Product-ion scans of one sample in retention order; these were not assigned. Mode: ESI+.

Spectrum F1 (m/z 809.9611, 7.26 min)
70.0646|3  200.1385|3  229.1538|5  263.1380|18  360.1911|100  459.2596|4
638.3497|2  809.9620|18

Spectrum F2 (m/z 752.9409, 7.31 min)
70.0648|10  183.1482|5  211.1428|5  229.1540|15  263.1382|28  360.1916|100

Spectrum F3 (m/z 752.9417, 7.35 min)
70.0649|9  183.1505|4  229.1543|16  244.1294|8  263.1388|24  360.1919|100
752.9415|18

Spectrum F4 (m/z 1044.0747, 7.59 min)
70.0646|2  245.1124|100  342.1813|4  355.1612|5  373.1711|7  455.2646|5
472.2925|3  486.2639|2  583.3237|17  827.4309|19  865.4811|2  1044.0839|98

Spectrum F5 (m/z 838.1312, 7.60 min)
70.0648|7  101.0700|4  169.1327|2  197.1275|3  226.1176|4  229.1538|4
245.1124|100  296.1959|3  342.1803|7  355.1617|3  373.1707|2  425.2507|2
453.2441|7  455.2642|6  472.2905|3  583.3227|12  653.3627|13  827.4277|5
838.1340|59

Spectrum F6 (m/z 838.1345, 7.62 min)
70.0647|7  86.0959|3  226.1174|4  245.1123|100  296.1951|3  342.1810|7
355.1595|3  373.1717|2  453.2457|8  455.2641|7  472.2901|2  583.3249|10
653.3605|13  827.4318|5  838.1346|63

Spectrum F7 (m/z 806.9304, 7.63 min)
70.0648|13  183.1487|7  213.0865|5  230.1131|100  245.1141|8  337.2242|6
594.3278|7

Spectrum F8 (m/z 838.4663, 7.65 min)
70.0645|6  148.0607|2  173.1271|3  226.1180|5  245.1125|100  296.1963|3
342.1819|7  425.2523|2  453.2448|7  455.2642|6  583.3248|11  653.3630|13
827.4315|6

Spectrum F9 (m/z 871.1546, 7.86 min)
70.0642|5  101.0707|3  169.1333|3  197.1280|4  199.1071|9  227.1025|23
229.1174|5  245.1132|5  296.1961|6  340.1608|10  342.1800|9  344.1810|100
453.2439|12  455.2639|8  472.2402|3  540.2784|3  583.3248|19  653.3627|16
871.1564|100

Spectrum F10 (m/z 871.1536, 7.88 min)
70.0646|6  101.0707|3  173.1284|2  199.1073|8  227.1020|24  229.1170|7
230.1128|5  245.1155|5  296.1967|5  340.1609|9  344.1810|91  395.2654|2
425.2539|3  453.2447|14  455.2649|9  472.2929|3  583.3241|18  638.3513|5
653.3620|17  842.9847|6  871.1555|100

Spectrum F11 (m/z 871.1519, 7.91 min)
70.0648|7  101.0705|3  199.1060|8  227.1024|23  229.1173|5  230.1139|5
247.1280|7  340.1614|9  344.1812|95  425.2519|3  453.2456|12  455.2643|8
472.2906|4  537.3016|3  583.3222|15  653.3607|16  842.9856|6  871.1566|100

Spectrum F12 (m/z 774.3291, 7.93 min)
70.0649|12  183.1489|35  211.1439|30  229.1541|11  244.1288|5  308.0518|100
318.0620|18  336.0475|17  421.1355|4  449.1314|9  774.3315|63

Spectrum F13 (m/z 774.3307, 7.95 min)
70.0643|10  91.0535|3  183.1481|32  211.1432|31  229.1535|9  244.1286|3
261.0551|2  289.0487|4  308.0511|100  318.0607|19  336.0462|15  421.1358|5
449.1294|9  774.3312|60

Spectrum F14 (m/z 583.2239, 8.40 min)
70.0646|33  127.0859|9  215.1385|100  284.0767|69  341.0979|5  583.2244|14

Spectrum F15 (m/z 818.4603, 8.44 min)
70.0646|15  155.0809|5  199.1075|15  227.1015|31  229.1165|11  245.1244|13
344.1807|100  710.4211|31  818.4589|79

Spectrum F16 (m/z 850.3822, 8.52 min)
70.0647|6  169.1328|9  197.1279|3  227.1025|2  244.1284|100  270.0614|20
298.0556|4  411.1406|6  440.2496|12  607.2612|5  850.3833|8

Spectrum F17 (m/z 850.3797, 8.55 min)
70.0646|6  147.0756|9  169.1331|9  197.1279|3  227.1029|2  244.1283|100
270.0610|21  298.0555|3  411.1402|7  440.2489|12  607.2611|4  850.3821|8

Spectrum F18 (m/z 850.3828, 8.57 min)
70.0644|6  147.0755|9  169.1324|10  197.1276|2  227.1017|3  244.1281|100
270.0605|20  298.0557|4  383.1451|2  411.1395|7  440.2488|12  607.2623|5
850.3820|8

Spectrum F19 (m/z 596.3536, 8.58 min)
70.0282|23  82.0643|10  95.0847|5  128.0698|45  145.0967|25  348.2527|5
596.3538|100

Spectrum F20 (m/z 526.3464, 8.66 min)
70.0285|5  72.0804|38  141.1018|37  263.1995|7  526.3481|100

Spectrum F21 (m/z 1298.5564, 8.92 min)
70.0647|3  217.1334|14  230.1130|24  245.1280|9  337.2226|35  365.2174|79
461.1176|11  594.3243|100  609.3392|14  838.4465|10  1298.5583|80

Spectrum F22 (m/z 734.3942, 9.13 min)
70.0279|18  82.0646|7  128.0698|53  139.0496|75  145.0961|61  147.1121|6
214.1179|20  266.1765|4  330.2422|4  348.2523|6  734.3967|100

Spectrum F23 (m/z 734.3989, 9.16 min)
70.0281|20  82.0648|6  128.0695|38  139.0494|100  145.0964|40  147.1120|14
214.1180|11  337.2354|5  388.2497|4  734.3971|78

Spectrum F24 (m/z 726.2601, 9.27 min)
70.0646|11  229.1537|100  323.0511|29  351.0459|3  726.2626|5

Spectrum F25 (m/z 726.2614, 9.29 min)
70.0645|12  183.1487|3  229.1539|100  323.0513|31  351.0467|3  726.2626|6

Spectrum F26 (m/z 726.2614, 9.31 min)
70.0645|15  183.1483|3  229.1537|100  253.9928|2  323.0510|41  351.0463|4
726.2618|5

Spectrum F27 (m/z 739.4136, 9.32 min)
70.0645|18  110.0955|4  129.1011|6  183.1484|9  199.1072|10  218.1489|56
229.1539|74  245.1147|3  270.1441|100  273.1331|20  287.1711|4  301.1288|11
339.1654|12  439.2906|12  511.2651|7

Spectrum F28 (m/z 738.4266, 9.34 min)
70.0647|5  84.0794|3  110.0951|2  129.1009|5  139.0489|8  199.1071|27
200.1388|7  216.1337|22  218.1487|55  229.1545|21  268.1285|40  270.1440|100
287.1709|5  322.1380|7  337.1498|5  339.1657|12  736.4104|22  738.4271|64

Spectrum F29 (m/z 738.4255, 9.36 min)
70.0278|5  84.0804|4  128.0699|8  139.0497|11  141.0653|8  170.0803|5
199.1069|46  200.1392|7  216.1334|50  218.1488|53  224.1396|6  225.1224|3
229.1544|12  250.1174|4  268.1286|89  270.1442|100  285.1546|4  322.1388|6
337.1501|15  339.1654|12  736.4124|53  738.4266|68

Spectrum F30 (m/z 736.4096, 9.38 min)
70.0282|4  82.0646|4  128.0698|9  139.0490|11  153.1017|3  170.0807|4
182.0809|5  197.0910|9  199.1067|47  216.1334|60  224.1391|4  239.1019|4
250.1188|4  268.1283|100  320.1235|5  337.1497|14  338.1523|3  734.3974|3
736.4119|77

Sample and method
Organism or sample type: Burkholderia cenocepacia
Instrument: impact II
Run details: medium: LB; time: 48 h; strain: C5424; extract: solid-phase extraction
Project: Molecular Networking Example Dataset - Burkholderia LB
